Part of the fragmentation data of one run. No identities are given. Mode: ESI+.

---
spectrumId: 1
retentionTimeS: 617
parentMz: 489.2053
mass_to_charge: [146.987,164.912,170.909,179.058,184.928,185.929,189.040,192.926,194.924,201.027,202.940,210.945,222.944,228.953,238.945,240.956,241.961,258.964,260.973,282.987,310.012,332.829,377.211,378.217,431.170,433.177,434.175,489.202]
relInt: [98,108,112,114,999,92,90,96,207,103,302,191,289,95,130,504,92,244,130,98,112,104,151,126,100,334,145,175]

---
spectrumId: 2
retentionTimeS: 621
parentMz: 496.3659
mass_to_charge: [109.099,138.023,147.033,154.944,156.958,169.020,184.068,197.087,222.811,228.076,230.864,230.955,247.870,286.919,291.333,303.180,315.119,322.340,323.339,329.170,341.352,357.669,383.052,413.091,420.306,430.077,476.396,494.357]
relInt: [204,111,124,118,271,108,258,113,113,124,114,113,171,113,111,121,108,999,178,114,122,139,157,109,153,124,113,119]

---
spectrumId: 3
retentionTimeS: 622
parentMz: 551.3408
mass_to_charge: [113.970,127.987,141.967,159.975,169.995,184.011,184.923,188.005,202.931,211.908,227.936,229.919,239.937,240.946,247.929,258.957,281.109,282.116,283.124,284.126,285.941,299.119,301.135,302.135,311.286,319.144,320.152,337.154]
relInt: [174,205,326,168,297,499,216,243,178,191,224,254,211,655,180,290,366,676,885,307,396,334,999,180,174,932,185,165]

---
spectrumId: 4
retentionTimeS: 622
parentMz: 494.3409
mass_to_charge: [124.933,139.015,142.018,150.942,155.004,156.958,169.016,184.069,202.934,240.943,242.944,258.959,267.151,285.163,303.175,319.143,322.334,323.337,324.339,329.228,340.342,341.348,342.352,420.307,421.307,465.212,476.328,494.339]
relInt: [38,20,28,28,82,96,31,32,29,20,23,21,37,26,46,21,999,255,38,29,285,80,23,104,47,84,71,109]

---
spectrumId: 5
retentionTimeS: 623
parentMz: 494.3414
mass_to_charge: [98.980,155.004,156.958,184.066,240.948,267.152,285.165,303.174,322.333,323.337,324.339,340.345,341.348,420.309,421.313,465.217,476.330,477.334,494.340]
relInt: [54,96,58,22,37,25,38,24,999,340,43,255,57,76,30,86,62,33,132]

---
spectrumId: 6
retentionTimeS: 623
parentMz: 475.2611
mass_to_charge: [123.133,126.133,134.977,169.017,176.984,204.975,207.826,209.010,210.016,255.117,267.147,286.278,299.113,311.282,324.941,329.266,341.292,342.293,363.274,381.284,382.283,443.234,443.271,447.212,457.245,458.251,459.217,475.258]
relInt: [25,24,175,26,37,26,24,122,38,26,30,31,32,24,28,27,313,95,33,97,30,41,30,24,74,30,27,999]

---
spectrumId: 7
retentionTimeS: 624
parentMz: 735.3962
mass_to_charge: [129.098,169.019,202.929,222.938,238.951,239.939,240.946,242.950,257.949,258.956,282.117,283.255,338.177,341.292,394.104,395.107,413.119,430.124,451.140,451.176,468.137,469.142,486.181,489.188,507.194,508.202,524.195,525.207]
relInt: [140,148,225,203,161,335,999,143,379,663,361,131,136,154,228,222,197,268,214,269,824,161,136,162,562,181,293,185]

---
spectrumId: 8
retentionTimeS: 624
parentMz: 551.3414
mass_to_charge: [184.922,185.928,194.918,202.933,209.931,210.928,211.908,212.915,222.936,227.938,229.919,230.924,239.938,240.946,241.948,244.939,247.928,255.934,257.949,258.956,259.958,260.954,283.124,285.941,301.132,319.143,451.174,508.204]
relInt: [594,161,103,338,108,110,241,199,98,182,290,108,309,999,159,126,302,103,144,477,103,109,136,707,182,171,136,101]

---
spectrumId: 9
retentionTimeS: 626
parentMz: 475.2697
mass_to_charge: [93.071,121.104,126.037,134.979,135.985,150.939,168.949,169.022,170.083,176.989,195.985,209.015,240.956,241.059,280.944,341.173,341.299,342.301,343.368,363.274,364.286,381.289,382.287,443.242,457.258,458.255,473.351,475.270]
relInt: [20,21,20,256,20,29,26,32,20,71,21,144,25,21,26,20,446,93,23,36,21,100,29,67,39,30,21,999]

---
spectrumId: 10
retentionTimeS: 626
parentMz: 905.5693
mass_to_charge: [112.998,169.023,170.027,187.033,341.298,342.303,343.306,435.277,436.283,437.284]
relInt: [99,891,34,62,999,166,35,397,78,22]

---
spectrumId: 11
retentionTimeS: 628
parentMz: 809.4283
mass_to_charge: [184.925,202.938,238.957,239.947,240.952,242.955,258.962,259.969,260.962,341.298,342.298,356.138,357.146,358.150,433.172,451.185,452.182,469.199,489.202,497.254,505.221,506.212,507.208,508.212,509.211,524.218,525.219,545.227]
relInt: [87,82,92,122,999,92,549,100,134,354,148,299,795,334,100,193,103,117,222,87,111,187,839,223,96,123,165,101]

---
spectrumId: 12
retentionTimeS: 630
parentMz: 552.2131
mass_to_charge: [184.927,185.934,194.926,202.940,209.936,210.931,211.916,212.924,227.947,229.927,230.935,239.947,240.955,241.956,242.958,244.953,245.955,247.936,248.941,255.943,257.959,258.963,273.953,283.958,285.953,286.957,508.203,524.219]
relInt: [139,69,76,151,191,87,329,140,360,579,145,311,450,98,204,84,158,319,91,149,209,220,71,67,999,96,91,67]

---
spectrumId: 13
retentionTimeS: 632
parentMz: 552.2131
mass_to_charge: [171.923,184.927,202.939,209.934,211.917,212.922,223.950,226.936,227.947,229.927,230.933,239.947,240.953,242.958,245.957,247.938,255.943,257.958,260.967,267.940,272.936,273.956,285.952,286.958,336.174,341.306,451.190,508.221]
relInt: [142,300,203,230,501,209,145,155,258,685,282,321,505,221,260,497,165,304,239,122,108,115,999,130,106,139,108,153]

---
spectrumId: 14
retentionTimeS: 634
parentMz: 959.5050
mass_to_charge: [240.954,286.137,296.925,313.919,333.928,334.936,341.301,342.308,351.936,352.948,353.951,507.212,509.210,524.216,599.204,601.193,602.198,618.201,619.201,643.210,657.223,658.223,675.230,676.234,906.505,923.485,941.486,959.498]
relInt: [141,149,160,211,174,951,999,140,226,303,194,187,136,201,169,487,166,156,213,277,179,153,155,143,131,328,203,248]

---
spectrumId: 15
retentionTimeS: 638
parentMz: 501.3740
mass_to_charge: [125.095,130.979,134.979,140.993,141.066,155.092,169.024,175.990,188.010,189.040,227.993,237.028,245.136,283.259,309.381,311.206,324.849,341.234,358.985,359.222,383.159,383.380,399.043,399.099,404.886,420.794,455.153,501.373]
relInt: [74,56,56,54,57,57,93,54,56,58,64,64,56,59,81,62,73,66,58,136,58,58,55,59,59,59,59,999]

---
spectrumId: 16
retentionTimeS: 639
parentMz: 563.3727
mass_to_charge: [141.971,155.987,170.002,198.035,224.048,237.057,238.063,239.066,250.063,251.072,252.078,255.068,256.074,263.077,269.082,270.088,283.098,305.118,306.127,307.133,308.142,309.150,310.153,325.154,326.155,327.161,328.163,329.163]
relInt: [40,57,53,41,45,88,284,42,38,131,158,69,73,43,114,65,55,46,92,240,304,779,141,74,86,999,201,39]

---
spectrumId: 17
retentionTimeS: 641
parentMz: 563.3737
mass_to_charge: [155.986,179.051,185.010,193.066,210.031,211.038,224.049,237.056,238.065,251.072,252.079,253.082,255.067,256.071,257.082,266.095,269.081,305.121,306.123,307.136,308.141,309.150,310.152,311.160,325.150,326.160,327.162,328.164]
relInt: [75,84,66,63,116,63,69,91,195,125,135,60,110,63,61,62,189,67,123,390,299,964,173,72,146,97,999,235]

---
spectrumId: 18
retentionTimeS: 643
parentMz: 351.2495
mass_to_charge: [115.959,126.984,140.997,142.998,151.020,152.999,155.013,156.994,165.035,166.975,167.011,167.038,172.991,179.051,185.007,189.004,193.068,203.050,210.030,211.040,305.126,307.135,308.138,309.150,310.153,325.144,327.161,328.161]
relInt: [209,258,294,183,460,184,187,210,429,173,216,174,255,396,171,203,264,268,277,181,354,999,202,760,307,467,823,371]

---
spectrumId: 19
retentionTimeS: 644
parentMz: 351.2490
mass_to_charge: [122.988,130.980,131.000,138.993,141.002,146.988,154.993,163.019,165.037,174.990,179.014,179.052,185.009,189.003,210.037,211.040,219.081,223.038,227.033,229.050,305.118,307.136,309.149,310.149,323.131,325.142,326.146,327.162]
relInt: [256,317,428,261,273,663,336,264,343,363,285,423,336,568,414,360,273,278,269,510,505,856,999,300,273,559,327,905]

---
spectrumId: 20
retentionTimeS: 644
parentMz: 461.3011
mass_to_charge: [109.101,113.000,121.099,122.068,122.105,138.035,142.978,169.026,183.039,195.138,201.024,206.989,210.052,259.235,272.888,275.270,322.096,335.171,337.180,338.186,339.184,342.136,343.153,355.192,355.776,356.194,357.202,364.798]
relInt: [157,466,146,127,146,148,129,999,140,133,138,138,136,144,127,176,144,161,665,129,174,125,129,457,157,176,161,140]

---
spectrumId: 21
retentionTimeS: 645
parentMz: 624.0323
mass_to_charge: [331.954,393.969,413.977,415.970,455.985,475.993,477.988,540.004,541.006,558.015,622.029,624.033]
relInt: [26,38,23,22,31,33,61,135,20,45,999,23]

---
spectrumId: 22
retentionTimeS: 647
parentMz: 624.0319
mass_to_charge: [331.952,393.969,413.975,415.970,455.986,475.991,477.988,540.005,558.014,622.029,624.033]
relInt: [24,38,24,22,29,35,63,140,42,999,26]

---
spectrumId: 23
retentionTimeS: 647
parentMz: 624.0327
mass_to_charge: [393.970,415.972,455.986,475.993,477.988,540.005,558.015,622.029,624.033]
relInt: [26,21,24,36,46,113,37,999,25]

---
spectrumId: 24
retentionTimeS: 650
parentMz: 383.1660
mass_to_charge: [126.983,134.988,138.984,142.998,146.989,149.004,150.983,151.990,152.997,154.977,155.000,161.985,164.998,166.980,170.995,175.015,186.013,189.000,189.034,195.008,198.999,199.019,200.026,209.027,225.021,225.027,227.047,383.162]
relInt: [454,612,467,362,965,518,375,358,412,502,393,364,573,470,557,365,371,551,375,329,337,999,506,446,360,356,465,582]

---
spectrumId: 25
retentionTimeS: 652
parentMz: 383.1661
mass_to_charge: [126.983,134.989,138.984,146.989,149.003,150.983,152.997,161.004,161.985,164.999,165.969,166.979,166.998,168.995,170.993,175.021,179.013,185.005,186.013,189.005,189.036,195.008,199.019,200.027,207.009,213.034,251.050,383.165]
relInt: [326,663,402,999,391,413,295,244,238,364,250,250,245,228,291,307,337,254,274,322,224,280,263,230,260,228,233,591]

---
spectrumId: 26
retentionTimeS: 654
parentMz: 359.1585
mass_to_charge: [126.979,134.985,138.980,140.984,146.985,149.000,150.978,152.997,154.995,161.000,162.996,164.996,166.974,168.991,174.987,175.018,178.975,179.011,183.004,189.031,199.001,201.031,209.021,213.033,227.041,241.058,357.146,359.159]
relInt: [248,644,358,262,865,364,392,436,322,251,295,681,389,252,456,285,252,322,443,296,340,377,397,415,355,343,428,999]

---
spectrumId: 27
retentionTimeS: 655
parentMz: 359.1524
mass_to_charge: [126.978,134.983,138.977,146.983,148.999,150.976,152.993,154.970,160.997,163.012,164.992,167.005,168.987,175.013,179.006,183.001,185.002,188.995,189.027,191.006,192.987,199.012,203.043,209.017,213.028,227.038,357.135,359.151]
relInt: [293,697,343,972,378,261,397,247,281,338,690,328,325,370,297,260,244,274,278,345,282,309,234,355,319,288,382,999]

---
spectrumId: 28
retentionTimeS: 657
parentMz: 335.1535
mass_to_charge: [130.996,138.978,140.979,142.993,146.983,150.977,151.014,152.994,154.993,163.014,164.993,165.025,170.987,174.982,188.999,195.023,198.993,200.018,203.045,213.029,215.042,241.057,281.090,283.102,329.105,331.120,333.136,335.154]
relInt: [313,217,378,220,390,254,238,261,221,264,284,210,472,337,430,291,269,221,308,376,297,218,244,332,347,535,999,967]

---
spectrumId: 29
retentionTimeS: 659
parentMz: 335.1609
mass_to_charge: [130.997,134.987,140.983,140.997,142.997,146.988,152.995,153.016,164.995,165.020,170.991,174.987,182.992,184.981,185.006,189.002,189.033,198.996,199.018,203.015,203.046,213.032,215.047,237.053,329.113,331.127,333.145,335.160]
relInt: [240,260,175,264,169,168,204,180,186,219,369,297,182,199,317,261,190,226,184,180,192,227,251,247,236,329,745,999]

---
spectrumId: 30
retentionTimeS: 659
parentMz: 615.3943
mass_to_charge: [238.060,277.082,295.093,332.138,333.148,334.153,335.161,336.164,337.162,351.155,353.170]
relInt: [20,27,21,22,71,102,999,191,45,30,67]

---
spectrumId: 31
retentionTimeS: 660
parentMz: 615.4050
mass_to_charge: [237.057,277.087,278.095,295.098,331.135,332.143,333.154,334.159,335.166,336.169,337.169,351.161,353.175]
relInt: [21,38,21,27,23,32,102,136,999,205,46,37,62]

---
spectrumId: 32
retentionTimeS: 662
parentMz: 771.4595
mass_to_charge: [184.071,184.932,202.938,240.956,241.958,258.966,286.985,295.101,300.986,307.296,332.144,333.148,334.158,335.163,336.168,337.168,353.180,435.191,451.190,473.208,491.219,492.221,493.234,503.181,509.227,510.231,511.237,771.463]
relInt: [166,236,148,789,136,490,137,125,137,126,148,257,553,999,243,171,196,163,123,146,668,357,297,153,576,188,215,270]

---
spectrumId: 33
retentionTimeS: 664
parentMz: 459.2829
mass_to_charge: [83.981,99.101,104.110,119.088,189.014,191.007,194.115,205.009,229.900,231.050,238.914,253.089,253.915,261.265,272.943,275.148,278.097,286.978,288.076,294.049,307.869,335.023,347.931,358.159,365.297,367.316,457.246,459.282]
relInt: [159,147,152,145,169,343,152,154,212,145,145,154,145,188,164,162,186,164,186,147,154,183,191,261,220,169,162,999]

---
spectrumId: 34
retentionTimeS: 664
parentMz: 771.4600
mass_to_charge: [184.072,184.930,202.938,203.021,240.956,242.061,258.965,268.971,284.975,286.981,307.293,332.142,333.163,334.156,335.165,336.171,337.165,353.171,436.200,453.202,471.213,473.214,491.220,492.231,493.232,503.177,509.232,510.240]
relInt: [186,302,241,155,497,186,280,192,170,203,280,154,277,685,999,312,180,231,206,228,192,321,951,324,390,218,556,229]

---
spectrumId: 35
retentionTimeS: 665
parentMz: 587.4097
mass_to_charge: [102.069,133.103,141.092,144.071,161.047,182.061,183.849,184.073,199.003,205.941,224.051,225.061,228.118,239.944,299.139,314.125,319.248,333.170,334.159,335.168,337.206,353.172,455.998,457.425,489.219,513.155,558.008,587.410]
relInt: [53,52,57,58,53,77,55,66,58,51,58,52,54,55,163,63,54,56,69,85,83,70,60,59,87,55,62,999]

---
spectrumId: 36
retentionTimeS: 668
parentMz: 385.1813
mass_to_charge: [126.981,134.989,146.989,149.004,151.993,152.996,154.976,161.003,163.017,164.999,165.034,165.971,170.997,175.018,177.022,186.011,193.029,195.010,200.028,201.033,210.032,213.033,226.039,227.052,239.053,249.055,383.162,385.182]
relInt: [547,673,999,632,550,677,413,604,467,791,504,463,436,721,415,447,499,458,460,666,693,531,449,855,417,506,662,917]

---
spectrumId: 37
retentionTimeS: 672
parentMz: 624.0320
mass_to_charge: [393.970,413.976,415.971,455.985,475.992,477.989,540.005,558.015,622.029,624.033]
relInt: [27,23,23,26,25,48,110,43,999,23]

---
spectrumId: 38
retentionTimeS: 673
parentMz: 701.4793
mass_to_charge: [133.085,146.094,150.842,152.155,153.034,184.075,188.108,224.102,239.240,262.265,272.120,287.237,295.123,303.227,312.006,315.142,390.937,407.919,410.968,427.150,443.398,568.859,602.979,635.384,648.266,665.373,670.371,701.479]
relInt: [72,85,70,78,81,68,77,67,71,76,79,65,65,65,72,68,72,82,77,155,67,92,66,71,67,67,71,999]

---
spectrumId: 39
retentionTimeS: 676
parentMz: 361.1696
mass_to_charge: [133.976,134.986,140.987,146.983,151.014,154.975,160.997,164.995,165.029,170.990,175.013,178.039,184.979,185.004,188.999,189.026,199.020,213.029,215.043,227.040,240.055,241.052,249.049,255.073,261.048,357.142,359.154,361.170]
relInt: [177,160,148,185,150,133,214,173,300,172,147,136,209,221,210,139,153,144,250,236,155,139,138,162,141,469,796,999]

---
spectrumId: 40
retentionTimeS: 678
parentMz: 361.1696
mass_to_charge: [126.979,134.982,146.984,148.999,150.974,151.015,151.986,154.974,154.996,164.995,165.964,170.992,174.984,183.003,185.002,188.996,200.020,209.018,213.029,215.043,223.032,227.044,243.071,253.061,309.117,357.137,359.153,361.169]
relInt: [169,325,257,152,131,142,167,152,165,139,125,223,170,158,274,140,312,175,237,284,141,126,141,175,141,306,610,999]

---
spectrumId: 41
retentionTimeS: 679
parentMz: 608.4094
mass_to_charge: [113.973,115.951,129.966,141.965,142.002,155.980,159.976,169.995,173.993,184.012,188.006,198.026,202.022,212.042,309.140,309.267,310.147,311.154,312.160,327.153,329.165,330.167,331.167,347.175,348.177,351.213,352.217,365.184]
relInt: [103,60,74,95,130,64,56,189,70,168,204,107,122,92,146,306,236,858,251,145,999,208,89,743,175,170,80,203]

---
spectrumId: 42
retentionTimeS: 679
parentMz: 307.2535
mass_to_charge: [92.054,93.068,95.082,105.066,107.082,109.097,119.081,121.097,123.112,131.082,133.097,133.969,135.077,135.113,137.127,145.097,147.110,149.090,149.128,151.142,163.105,163.145,173.127,187.145,191.135,205.151,209.153,307.253]
relInt: [143,157,885,213,371,999,285,230,593,356,257,143,141,476,213,380,153,284,350,226,149,225,339,319,158,167,194,244]

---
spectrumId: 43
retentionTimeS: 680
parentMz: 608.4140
mass_to_charge: [113.973,127.988,129.967,141.966,142.002,155.984,169.996,184.013,188.006,198.027,202.022,240.073,254.087,308.134,309.142,309.269,310.148,311.157,312.160,313.160,327.153,328.165,329.166,330.170,347.177,348.180,351.215,365.187]
relInt: [94,94,51,66,109,63,129,154,179,88,82,57,83,89,136,175,329,857,237,54,184,58,999,261,878,183,266,132]

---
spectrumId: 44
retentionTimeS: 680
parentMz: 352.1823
mass_to_charge: [98.959,126.979,138.981,140.994,143.002,153.030,165.027,179.006,179.045,183.003,193.057,255.070,264.086,265.079,283.092,303.092,307.126,309.142,310.143,311.157,312.157,323.116,325.134,327.154,328.167,329.167,330.171,347.175]
relInt: [178,231,204,296,179,204,379,178,238,196,206,170,165,383,179,192,999,662,251,323,168,171,330,829,212,298,168,189]

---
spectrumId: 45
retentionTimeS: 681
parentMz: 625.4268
mass_to_charge: [310.155,331.950,369.203,393.966,413.971,415.966,455.980,475.987,476.986,477.981,540.000,541.000,558.009,622.020,623.023]
relInt: [34,34,37,31,28,44,39,35,20,75,135,56,57,999,343]

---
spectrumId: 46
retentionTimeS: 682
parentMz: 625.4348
mass_to_charge: [125.990,289.941,310.157,331.953,351.960,369.208,387.214,393.969,413.976,415.970,455.987,457.984,475.993,476.992,477.985,478.991,540.005,541.007,558.015,559.020,622.028,623.030]
relInt: [21,21,24,33,25,23,22,56,29,27,43,22,62,21,102,29,157,78,95,29,999,400]

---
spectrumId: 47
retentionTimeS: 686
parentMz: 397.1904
mass_to_charge: [97.969,115.959,116.973,121.967,127.990,128.961,130.998,141.958,142.008,143.002,158.994,167.034,169.999,170.996,171.030,173.008,174.991,176.985,184.013,189.004,256.884,311.944,313.166,314.172,315.160,316.983,330.176,331.174]
relInt: [836,999,528,270,554,290,414,702,318,288,545,307,280,358,301,624,954,282,369,498,301,307,293,397,286,307,290,624]

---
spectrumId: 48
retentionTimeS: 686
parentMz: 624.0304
mass_to_charge: [331.951,393.969,415.973,455.986,475.991,477.987,540.005,541.009,558.015,622.028,624.033]
relInt: [21,33,21,31,30,60,124,22,52,999,28]

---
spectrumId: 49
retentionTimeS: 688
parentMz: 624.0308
mass_to_charge: [331.951,393.969,413.974,455.984,475.990,477.987,540.003,558.013,622.027,624.031]
relInt: [23,36,20,32,30,59,127,42,999,30]

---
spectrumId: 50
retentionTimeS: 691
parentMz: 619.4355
mass_to_charge: [238.064,251.071,252.080,266.093,267.939,289.943,290.924,331.952,334.156,335.165,336.173,337.181,338.183,351.959,353.951,354.187,355.192,356.194,393.969,413.976,415.973,455.985,457.983,475.993,477.987,540.004,541.005,558.015]
relInt: [117,57,52,60,56,54,62,87,75,155,230,905,263,108,59,72,783,181,196,94,185,204,62,223,298,999,102,332]

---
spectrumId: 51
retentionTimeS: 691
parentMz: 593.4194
mass_to_charge: [133.092,143.986,196.017,198.064,224.046,237.056,238.065,239.069,251.072,252.080,255.062,256.077,265.086,269.081,270.089,279.090,283.101,333.144,334.157,335.166,336.169,337.181,338.184,353.190,354.181,355.192,356.194,357.196]
relInt: [122,109,172,93,165,98,269,101,210,258,105,97,114,240,89,124,87,127,168,362,342,553,225,104,85,999,255,122]

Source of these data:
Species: Homo sapiens
Mass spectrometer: maXis
Study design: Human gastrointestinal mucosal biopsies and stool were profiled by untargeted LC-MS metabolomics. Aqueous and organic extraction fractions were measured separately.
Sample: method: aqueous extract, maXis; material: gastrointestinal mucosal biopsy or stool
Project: Human dataset
Accession: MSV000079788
